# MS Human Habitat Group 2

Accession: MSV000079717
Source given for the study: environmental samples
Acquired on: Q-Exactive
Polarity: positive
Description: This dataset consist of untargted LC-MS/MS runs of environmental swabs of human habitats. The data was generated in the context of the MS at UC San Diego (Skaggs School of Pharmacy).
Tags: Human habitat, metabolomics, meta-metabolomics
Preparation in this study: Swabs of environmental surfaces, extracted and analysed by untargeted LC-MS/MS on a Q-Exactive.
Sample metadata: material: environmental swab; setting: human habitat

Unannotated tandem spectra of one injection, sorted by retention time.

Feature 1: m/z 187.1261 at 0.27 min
83.087; 251
88.023; 999
99.082; 45
145.091; 38
161.098; 63
187.129; 566

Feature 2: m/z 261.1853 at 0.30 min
87.045; 45
116.054; 70
149.023; 680
205.124; 98
261.185; 999

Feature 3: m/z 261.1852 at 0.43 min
79.037; 51
107.955; 66
149.023; 632
205.124; 118
261.185; 999

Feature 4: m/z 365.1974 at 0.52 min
85.030; 21
86.098; 46
89.061; 64
97.029; 25
110.073; 22
116.072; 18
127.040; 27
133.088; 62
136.077; 61
156.078; 19
164.108; 33
168.068; 22
186.970; 18
195.123; 999
196.126; 91
202.074; 25
203.052; 83
228.981; 38
234.104; 95
240.158; 32
240.180; 799
241.184; 107
246.990; 146
258.993; 22
281.154; 63
329.175; 21
330.157; 19
348.166; 92

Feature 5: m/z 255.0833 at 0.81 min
81.071; 560
86.097; 508
87.045; 435
88.077; 392
93.070; 474
95.050; 999
97.066; 536
98.061; 666
99.045; 671
107.087; 407
109.065; 821
111.044; 491
121.065; 784
123.081; 509
125.060; 488
135.082; 450
137.060; 604
149.061; 405
151.077; 388
167.072; 439
187.006; 494
193.100; 549
194.084; 417
196.097; 588
210.076; 632
215.058; 449
238.076; 483
238.111; 401

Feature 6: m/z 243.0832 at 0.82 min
81.071; 106
83.050; 92
85.065; 86
95.050; 159
95.086; 94
97.065; 114
99.046; 141
101.035; 113
107.086; 87
109.065; 158
111.046; 98
111.081; 85
123.082; 108
125.060; 158
136.076; 99
137.060; 122
139.075; 96
151.075; 115
154.088; 94
163.078; 92
165.091; 110
167.070; 121
179.072; 85
208.100; 102
225.091; 121
225.160; 87
226.111; 100
243.084; 999

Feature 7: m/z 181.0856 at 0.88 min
79.055; 165
81.070; 207
85.029; 188
91.055; 178
93.070; 420
95.050; 952
95.087; 185
97.065; 233
99.044; 999
107.086; 238
109.065; 430
113.964; 699
121.065; 461
123.044; 753
123.081; 276
125.060; 210
131.974; 311
135.080; 863
136.077; 267
137.060; 516
139.075; 358
155.070; 230
159.969; 200
163.075; 742
165.018; 421
165.054; 195
165.091; 221
181.088; 699

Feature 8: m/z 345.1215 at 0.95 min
127.039; 36
138.984; 36
154.979; 60
156.995; 136
159.033; 46
172.989; 40
175.005; 141
185.012; 246
199.064; 48
203.023; 999
204.026; 77
217.074; 54
217.986; 36
218.995; 254
220.018; 35
221.033; 464
222.035; 61
235.995; 41
237.005; 45
238.029; 112
241.052; 261
272.034; 55
285.042; 381
302.044; 141
327.111; 341
328.114; 74
329.031; 160
345.121; 485

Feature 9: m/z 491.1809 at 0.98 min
86.098; 14
125.097; 13
143.108; 21
185.015; 116
199.064; 43
203.023; 544
204.026; 44
217.075; 74
221.033; 278
249.162; 29
251.101; 13
312.142; 10
313.094; 23
313.137; 39
327.111; 307
327.181; 32
328.115; 67
331.106; 30
331.144; 25
345.083; 52
345.122; 999
346.042; 34
346.125; 181
347.133; 26
351.094; 21

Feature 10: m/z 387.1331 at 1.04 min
84.046; 23
84.082; 18
85.030; 50
86.098; 76
97.030; 23
99.045; 17
116.072; 41
125.097; 38
127.040; 17
128.072; 18
143.108; 30
183.116; 51
199.066; 41
201.045; 19
203.024; 19
217.078; 63
227.002; 21
227.022; 413
228.030; 43
242.995; 77
245.010; 53
245.033; 999
246.037; 114
261.009; 42
263.044; 85
289.099; 16
369.128; 66
387.138; 301

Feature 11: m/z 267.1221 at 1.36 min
81.071; 466
83.051; 303
85.066; 351
93.071; 329
95.051; 597
97.066; 337
99.046; 773
109.065; 657
111.082; 314
121.066; 350
123.046; 416
123.082; 467
125.061; 363
135.082; 353
137.061; 382
163.039; 999
199.031; 703
203.036; 353
205.088; 343
207.103; 513
209.015; 415
209.083; 640
222.080; 311
227.026; 363
245.014; 679
249.116; 328
250.112; 426
251.095; 495

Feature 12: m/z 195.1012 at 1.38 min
79.056; 141
81.071; 142
83.050; 140
89.060; 248
91.055; 130
93.070; 193
95.050; 237
95.086; 116
105.070; 257
107.049; 193
107.086; 475
109.066; 244
121.066; 225
121.101; 115
123.082; 207
125.060; 115
131.086; 262
133.101; 162
135.044; 305
135.080; 416
137.060; 310
149.062; 140
149.096; 440
151.075; 295
153.091; 181
177.091; 374
179.070; 189
195.104; 999

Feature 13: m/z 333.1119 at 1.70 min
81.070; 7
86.097; 9
95.050; 11
99.044; 14
109.065; 12
120.081; 8
121.065; 7
123.044; 8
123.080; 7
137.060; 330
138.063; 33
139.075; 8
149.023; 19
149.060; 12
151.075; 9
153.091; 7
167.070; 380
168.074; 48
181.086; 7
217.105; 8
271.096; 8
275.110; 256
276.113; 33
283.097; 11
287.109; 11
288.098; 28
303.141; 10
333.115; 999

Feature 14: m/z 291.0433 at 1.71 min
95.050; 22
99.044; 13
111.044; 13
119.049; 18
123.044; 389
124.047; 35
127.039; 10
137.060; 11
139.039; 763
140.042; 69
147.044; 141
148.047; 19
149.023; 24
151.039; 24
151.075; 11
161.060; 36
163.039; 14
165.055; 134
166.058; 18
169.049; 14
179.070; 30
189.055; 11
207.065; 67
208.069; 14
210.078; 28
242.068; 11
257.101; 14
291.043; 999

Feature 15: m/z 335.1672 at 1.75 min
303.141; 999
304.144; 166
305.146; 20
335.167; 435

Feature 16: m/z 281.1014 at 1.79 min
81.035; 418
87.046; 140
89.061; 199
95.051; 129
99.046; 173
109.067; 103
111.082; 83
123.082; 92
133.088; 105
151.075; 91
165.055; 84
191.073; 135
192.078; 116
195.105; 84
204.078; 90
206.061; 305
207.067; 83
207.105; 93
217.042; 159
220.077; 103
221.084; 413
222.088; 82
223.100; 163
225.114; 128
235.100; 128
263.096; 999
264.099; 188
265.148; 112

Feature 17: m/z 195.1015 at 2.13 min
81.070; 211
91.055; 193
93.070; 480
95.050; 345
95.086; 232
97.029; 290
99.044; 246
105.070; 269
107.086; 508
109.065; 420
119.086; 232
121.065; 213
123.081; 292
125.060; 231
131.086; 228
133.101; 235
135.080; 999
137.060; 324
137.096; 480
139.039; 284
149.096; 527
151.039; 303
151.075; 295
151.112; 274
153.091; 417
177.091; 462
179.106; 285
195.104; 721

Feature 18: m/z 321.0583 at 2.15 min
81.071; 36
85.066; 35
93.072; 34
95.051; 61
95.087; 36
97.066; 46
99.046; 75
109.067; 59
111.046; 41
111.082; 94
115.039; 38
121.067; 35
123.082; 39
125.060; 36
125.098; 39
129.104; 46
135.082; 34
141.093; 32
149.026; 68
149.098; 44
151.039; 61
165.093; 44
167.072; 38
251.091; 33
263.057; 59
304.161; 35
305.149; 32
321.058; 999

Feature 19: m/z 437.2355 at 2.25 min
81.071; 25
85.030; 22
86.098; 25
87.045; 30
93.071; 20
95.051; 30
95.087; 20
97.030; 22
97.066; 23
99.046; 35
107.087; 27
109.066; 23
111.046; 19
121.066; 26
123.045; 20
123.082; 26
125.061; 29
135.082; 28
137.061; 32
139.040; 22
139.051; 20
147.082; 20
149.098; 24
151.039; 47
167.109; 23
187.114; 20
420.207; 25
437.236; 999

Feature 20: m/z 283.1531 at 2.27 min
93.070; 180
95.050; 261
95.086; 159
97.065; 200
99.044; 425
107.086; 196
109.065; 266
111.081; 162
119.086; 194
121.065; 152
123.081; 245
125.060; 260
125.098; 172
137.096; 173
139.075; 189
145.101; 154
149.096; 175
161.096; 176
165.091; 186
187.112; 151
189.091; 194
205.125; 204
207.105; 165
247.137; 234
249.116; 183
265.147; 372
267.128; 220
283.157; 999

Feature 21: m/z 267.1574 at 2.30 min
83.086; 78
93.070; 42
97.065; 36
99.044; 90
107.086; 37
109.065; 60
111.081; 79
121.101; 38
123.081; 45
125.060; 68
139.075; 43
145.101; 39
149.096; 42
157.088; 44
161.096; 35
173.096; 39
175.097; 101
191.106; 52
209.116; 45
213.115; 114
214.119; 68
222.112; 43
231.125; 69
231.142; 51
232.130; 46
249.116; 111
249.151; 91
267.156; 999

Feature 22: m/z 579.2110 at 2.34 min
87.045; 56
89.060; 35
123.044; 77
127.039; 97
139.039; 46
145.065; 34
163.039; 43
167.070; 999
168.074; 96
173.060; 232
174.063; 29
181.049; 264
182.053; 24
205.086; 66
219.102; 24
233.081; 140
233.116; 40
235.096; 80
249.111; 31
271.060; 26
287.054; 42
387.143; 225
388.147; 58
401.159; 37
409.093; 32
417.154; 172
418.157; 46
579.205; 396

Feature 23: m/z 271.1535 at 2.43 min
81.070; 253
93.070; 200
95.050; 230
95.086; 263
97.065; 495
99.044; 378
107.086; 262
109.065; 229
123.081; 370
125.060; 203
125.096; 193
133.101; 238
135.080; 360
141.055; 194
141.091; 388
149.096; 255
153.091; 270
159.080; 380
175.111; 245
193.122; 484
195.104; 234
211.076; 234
217.122; 232
235.137; 299
237.116; 235
253.148; 254
255.127; 200
271.156; 999

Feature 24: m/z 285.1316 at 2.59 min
81.070; 115
93.070; 95
95.050; 84
95.086; 104
97.065; 126
99.044; 206
101.060; 98
105.071; 82
107.086; 120
109.065; 127
111.081; 105
119.086; 109
121.103; 96
123.082; 112
125.060; 82
133.103; 84
141.091; 79
149.096; 82
163.112; 122
165.093; 78
167.109; 184
181.122; 120
221.120; 101
233.117; 106
249.111; 79
249.189; 82
251.132; 156
285.131; 999

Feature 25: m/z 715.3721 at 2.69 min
81.035; 10
86.098; 11
95.050; 8
137.061; 6
167.072; 19
181.052; 11
205.089; 9
657.366; 184
658.371; 75
659.385; 8
715.372; 999

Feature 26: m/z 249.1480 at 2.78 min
81.070; 207
85.065; 208
93.070; 344
99.044; 293
105.070; 255
107.086; 284
109.065; 265
111.081; 205
119.086; 228
123.081; 298
125.096; 226
131.086; 261
133.101; 365
135.080; 242
145.101; 281
149.096; 218
151.112; 224
159.080; 251
161.098; 214
163.112; 200
169.122; 191
173.096; 236
189.127; 277
191.109; 337
231.137; 243
233.117; 196
233.154; 210
249.151; 999

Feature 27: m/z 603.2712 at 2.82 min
209.047; 11
227.058; 164
228.062; 16
245.069; 875
246.073; 98
263.080; 507
264.083; 55
397.154; 13
415.164; 999
416.167; 250
417.167; 28

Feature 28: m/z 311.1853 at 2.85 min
81.070; 280
93.070; 354
95.050; 298
95.086; 418
97.065; 245
99.044; 502
107.086; 439
109.065; 398
109.101; 345
111.081; 288
119.086; 321
121.101; 338
123.081; 430
125.060; 626
125.096; 463
127.075; 246
133.101; 302
135.080; 244
145.101; 239
149.096; 267
151.039; 999
153.091; 290
155.106; 240
163.112; 271
209.117; 810
275.168; 235
293.180; 306
311.188; 941

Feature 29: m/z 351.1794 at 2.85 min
81.070; 69
85.065; 77
93.070; 90
95.050; 95
95.086; 89
99.044; 168
105.071; 68
107.050; 90
107.087; 116
109.065; 124
111.081; 80
119.086; 85
121.065; 79
123.081; 129
125.060; 73
125.096; 118
131.070; 84
133.101; 73
135.080; 96
145.101; 71
149.096; 99
153.093; 88
161.096; 76
205.125; 89
293.178; 76
333.174; 94
335.221; 78
351.183; 999

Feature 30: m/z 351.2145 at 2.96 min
81.070; 451
93.070; 578
95.050; 552
95.087; 603
97.066; 447
99.044; 999
101.060; 483
105.070; 477
107.086; 761
109.065; 701
111.044; 511
111.081; 480
115.076; 470
119.086; 496
123.081; 763
125.096; 592
135.080; 529
137.096; 441
145.101; 454
149.023; 465
149.096; 638
151.075; 439
153.091; 462
165.091; 489
201.115; 638
207.140; 511
293.177; 864
333.209; 886

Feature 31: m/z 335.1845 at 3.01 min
81.070; 67
85.065; 64
91.055; 94
93.070; 86
95.050; 99
95.086; 61
97.065; 63
99.044; 110
107.086; 93
109.065; 96
109.101; 59
111.081; 58
119.087; 64
121.065; 61
121.101; 59
123.080; 83
125.096; 95
133.101; 67
135.080; 75
145.103; 60
149.096; 79
153.091; 62
189.114; 53
197.099; 54
243.101; 72
317.180; 57
318.212; 80
335.182; 999

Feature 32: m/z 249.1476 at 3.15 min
81.070; 243
85.065; 247
93.070; 328
95.050; 186
95.086; 190
99.044; 252
105.071; 248
107.087; 248
109.065; 302
119.086; 234
121.065; 213
121.101; 186
123.081; 235
131.086; 247
133.103; 288
135.082; 233
145.101; 279
147.117; 190
149.096; 203
163.112; 160
171.117; 164
173.098; 170
175.114; 212
189.128; 193
191.107; 198
205.122; 172
231.142; 197
249.151; 999

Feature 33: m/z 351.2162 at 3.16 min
81.070; 100
85.065; 99
93.070; 112
95.050; 98
95.086; 116
99.044; 205
105.070; 92
107.087; 162
109.065; 167
111.081; 103
119.087; 110
121.066; 89
121.101; 90
123.081; 138
125.096; 216
133.103; 88
135.080; 114
145.101; 111
149.096; 129
153.091; 123
165.091; 97
167.107; 111
189.115; 217
227.131; 208
287.169; 86
293.178; 92
333.211; 87
351.220; 999

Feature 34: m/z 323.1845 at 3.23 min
81.070; 143
85.065; 133
93.070; 153
95.050; 155
95.086; 148
97.065; 139
99.044; 268
101.060; 146
107.086; 193
109.065; 198
109.101; 112
111.081; 130
119.087; 141
120.081; 240
121.065; 118
121.103; 159
123.081; 161
125.096; 132
133.101; 109
135.080; 182
137.096; 132
149.098; 134
151.112; 117
153.091; 155
163.112; 160
259.085; 110
305.179; 150
323.182; 999

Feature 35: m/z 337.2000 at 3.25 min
81.070; 92
83.050; 68
85.065; 72
93.070; 102
95.050; 110
95.086; 105
97.065; 72
99.044; 123
101.060; 79
105.070; 73
107.086; 116
109.065; 117
109.102; 67
111.081; 69
119.086; 79
121.065; 79
123.081; 105
125.096; 88
127.075; 72
133.101; 83
135.080; 88
147.080; 89
149.096; 97
153.091; 95
179.070; 70
303.164; 71
321.175; 77
337.198; 999

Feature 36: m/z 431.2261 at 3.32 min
81.070; 34
93.070; 29
95.050; 36
95.086; 36
99.044; 67
107.049; 38
107.087; 39
109.065; 49
109.101; 29
111.081; 26
119.086; 28
123.081; 48
125.060; 26
125.096; 57
127.077; 31
135.080; 27
137.096; 25
149.096; 26
151.075; 27
153.091; 32
165.091; 40
181.049; 35
183.102; 38
189.114; 31
209.120; 28
227.131; 43
245.142; 35
431.225; 999

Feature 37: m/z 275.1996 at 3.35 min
81.070; 585
83.086; 803
93.070; 778
95.086; 799
105.070; 533
107.086; 593
109.065; 672
109.101; 693
111.081; 837
119.086; 673
121.065; 491
121.101; 654
129.091; 963
131.087; 407
133.101; 654
135.080; 402
137.060; 897
145.103; 503
147.117; 611
149.098; 425
151.039; 435
157.101; 584
159.119; 403
171.117; 411
176.047; 461
189.127; 999
213.091; 419
259.132; 545

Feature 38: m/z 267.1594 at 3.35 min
81.070; 820
85.065; 482
93.070; 700
95.050; 420
95.086; 858
97.065; 443
99.044; 999
105.070; 420
107.086; 839
109.065; 679
119.086; 636
121.101; 719
123.081; 756
125.096; 470
133.101; 498
135.080; 542
145.101; 545
149.098; 469
163.112; 464
167.107; 417
173.096; 442
189.130; 433
191.107; 530
205.122; 508
209.120; 568
231.138; 539
249.152; 798
267.158; 970

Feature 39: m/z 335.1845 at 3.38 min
81.070; 116
85.065; 108
91.055; 70
93.070; 121
95.050; 98
95.086; 145
97.065; 80
99.044; 107
101.060; 74
105.070; 77
107.086; 143
109.065; 139
109.101; 105
111.081; 100
119.086; 109
121.065; 76
121.101; 81
123.081; 131
125.096; 183
133.101; 95
135.080; 98
137.096; 68
145.101; 87
149.098; 102
151.075; 68
161.096; 77
318.214; 67
335.182; 999

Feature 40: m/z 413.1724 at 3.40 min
81.070; 75
83.086; 58
93.070; 85
95.050; 85
95.086; 93
97.065; 63
97.102; 59
99.044; 103
107.086; 111
109.066; 75
109.102; 70
111.082; 81
119.086; 63
121.103; 64
123.081; 99
125.060; 80
125.098; 144
127.075; 58
135.081; 70
137.096; 57
149.096; 68
151.075; 61
153.091; 97
209.120; 70
211.136; 100
213.115; 58
231.126; 59
413.177; 999

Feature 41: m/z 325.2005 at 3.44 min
81.070; 636
83.050; 549
91.055; 520
93.070; 718
95.050; 578
95.086; 736
97.065; 579
99.044; 727
107.086; 898
109.065; 713
109.101; 679
111.081; 540
119.086; 548
121.103; 572
123.081; 999
125.098; 782
135.080; 585
137.096; 573
145.101; 479
149.098; 539
153.091; 496
163.112; 489
165.091; 484
183.102; 869
267.159; 526
273.153; 545
289.184; 569
291.163; 635

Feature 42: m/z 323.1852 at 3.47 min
81.070; 280
83.050; 266
86.097; 271
91.056; 295
93.070; 294
95.050; 319
95.086; 383
97.065; 236
99.044; 350
105.070; 242
107.086; 346
109.065; 380
111.081; 236
119.086; 241
123.081; 338
125.096; 284
133.101; 250
135.080; 407
139.075; 227
149.096; 252
153.093; 280
161.096; 242
251.143; 395
287.169; 239
289.184; 246
305.179; 272
307.195; 228
323.188; 999

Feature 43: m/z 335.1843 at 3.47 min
81.070; 56
85.065; 53
91.055; 37
93.070; 61
95.050; 49
95.086; 67
99.044; 54
105.070; 39
107.086; 86
109.065; 64
109.101; 39
111.081; 48
119.086; 50
121.065; 38
121.101; 51
123.080; 71
125.096; 89
133.101; 57
135.080; 65
145.103; 39
147.117; 36
149.096; 52
151.112; 38
153.091; 53
159.117; 37
175.112; 36
229.147; 46
335.183; 999

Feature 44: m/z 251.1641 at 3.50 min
81.070; 385
85.065; 280
93.070; 625
95.050; 283
95.086; 352
99.044; 819
105.070; 379
107.086; 497
109.065; 378
109.101; 442
119.086; 296
121.101; 298
123.081; 378
125.096; 323
131.086; 370
133.101; 532
145.101; 512
147.117; 388
149.096; 295
151.112; 338
173.096; 414
175.112; 327
187.112; 515
191.106; 300
205.125; 300
215.107; 431
233.153; 290
251.167; 999

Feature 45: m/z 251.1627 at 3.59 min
81.070; 81
85.065; 143
93.070; 301
95.086; 94
99.044; 107
99.081; 58
105.070; 103
107.086; 121
109.065; 102
109.101; 61
111.081; 64
113.060; 60
119.086; 66
123.081; 179
125.096; 196
133.101; 263
135.081; 65
145.101; 54
147.117; 90
149.096; 59
151.112; 169
157.101; 65
169.122; 122
175.112; 131
193.122; 58
215.143; 53
233.153; 123
251.162; 999

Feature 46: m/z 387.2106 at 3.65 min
81.070; 39
93.070; 32
95.086; 34
97.102; 31
99.044; 32
107.086; 39
109.101; 25
125.096; 47
137.060; 49
143.070; 25
157.101; 28
159.080; 198
160.084; 26
167.070; 40
185.096; 999
186.099; 171
197.096; 55
211.112; 26
252.150; 53
266.248; 51
267.174; 142
268.177; 40
283.246; 37
284.258; 148
285.261; 34
287.145; 43
351.216; 28
387.212; 78

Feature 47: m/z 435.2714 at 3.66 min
81.070; 651
93.070; 735
95.050; 611
95.086; 794
97.065; 470
99.044; 562
107.086; 793
109.065; 661
109.101; 574
111.081; 470
119.086; 487
121.065; 571
121.101; 463
123.081; 656
125.096; 999
127.075; 434
133.101; 509
135.081; 523
145.101; 407
149.096; 575
153.091; 455
167.070; 769
177.055; 412
181.049; 562
209.080; 440
251.126; 506
335.183; 886
377.231; 971

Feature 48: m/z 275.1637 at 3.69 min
81.070; 436
83.050; 790
93.070; 593
95.087; 505
105.071; 395
107.086; 898
109.065; 376
109.101; 392
111.082; 282
119.086; 564
121.066; 715
121.103; 390
125.060; 277
131.086; 316
133.101; 398
135.080; 999
139.075; 272
145.101; 421
147.117; 342
149.098; 607
157.101; 310
159.080; 328
159.119; 277
161.098; 331
173.096; 557
175.112; 289
197.132; 341
257.153; 389

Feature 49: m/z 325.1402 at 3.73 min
81.070; 526
93.070; 575
95.086; 658
97.065; 393
99.044; 507
102.092; 394
105.070; 402
107.049; 999
107.086; 665
109.065; 530
109.101; 440
119.086; 430
121.101; 407
123.081; 517
125.098; 498
133.065; 792
137.060; 462
137.096; 406
147.080; 526
153.054; 484
177.055; 617
178.062; 603
191.070; 418
205.122; 435
223.132; 424
289.179; 408
291.164; 656
291.200; 496

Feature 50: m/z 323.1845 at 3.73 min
81.071; 576
93.070; 610
95.050; 538
95.086; 585
99.045; 579
105.071; 424
107.049; 946
107.086; 709
109.065; 569
109.101; 428
119.086; 441
121.101; 439
123.081; 549
125.096; 438
133.065; 783
135.081; 544
137.060; 421
149.096; 464
153.055; 441
153.091; 440
161.098; 415
177.055; 708
178.062; 594
197.012; 447
259.169; 633
281.117; 999
289.184; 420
305.180; 582

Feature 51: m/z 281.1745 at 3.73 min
79.055; 382
81.070; 878
85.065; 906
93.070; 726
95.050; 527
95.086; 999
99.044; 773
99.081; 402
105.070; 481
107.049; 445
107.086; 718
109.065; 582
109.102; 651
111.081; 485
119.086; 505
121.101; 612
123.081; 885
125.096; 393
127.112; 391
131.086; 407
133.101; 627
135.080; 464
149.098; 422
151.112; 414
153.091; 397
159.117; 413
247.169; 445
263.168; 616
